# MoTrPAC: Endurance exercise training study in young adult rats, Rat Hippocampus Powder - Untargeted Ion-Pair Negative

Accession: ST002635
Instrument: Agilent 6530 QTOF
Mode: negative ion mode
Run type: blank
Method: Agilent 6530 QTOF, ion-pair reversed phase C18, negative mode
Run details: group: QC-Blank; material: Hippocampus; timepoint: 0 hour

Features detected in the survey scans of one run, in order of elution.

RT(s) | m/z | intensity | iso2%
9 | 594.935 | 1.1e3 | -
9 | 634.936 | 8.4e2 | -
10 | 658.942 | 1.8e3 | -
10 | 540.971 | 9.7e2 | -
10 | 548.881 | 8.3e2 | -
10 | 630.871 | 6.8e2 | -
11 | 127.001 | 8.1e2 | -
11 | 494.932 | 7.6e2 | -
11 | 617.926 | 6.7e2 | -
12 | 776.900 | 8.1e2 | -
12 | 550.950 | 7.0e2 | -
15 | 638.964 | 1.3e3 | -
15 | 339.302 | 7.0e2 | -
16 | 234.976 | 2.0e3 | -
16 | 546.987 | 9.7e2 | -
16 | 119.036 | 8.3e2 | -
17 | 352.947 | 8.5e2 | -
17 | 296.185 | 6.7e2 | -
18 | 696.917 | 8.6e2 | -
19 | 694.916 | 1.0e3 | -
19 | 798.930 | 8.4e2 | -
19 | 732.905 | 7.9e2 | -
19 | 676.933 | 7.1e2 | -
19 | 1155.979 | 6.9e2 | -
19 | 542.991 | 6.7e2 | -
20 | 578.927 | 9.2e2 | -
20 | 545.004 | 7.3e2 | -
20 | 814.848 | 7.2e2 | -
20 | 368.916 | 7.2e2 | -
20 | 754.876 | 6.8e2 | -
21 | 508.938 | 7.5e2 | -
22 | 574.952 | 1.4e3 | -
22 | 456.928 | 1.0e3 | -
22 | 512.929 | 7.4e2 | -
22 | 720.961 | 6.8e2 | -
22 | 714.944 | 6.7e2 | -
23 | 614.982 | 9.7e2 | -
23 | 674.945 | 9.4e2 | -
23 | 856.929 | 8.7e2 | -
23 | 630.881 | 8.6e2 | -
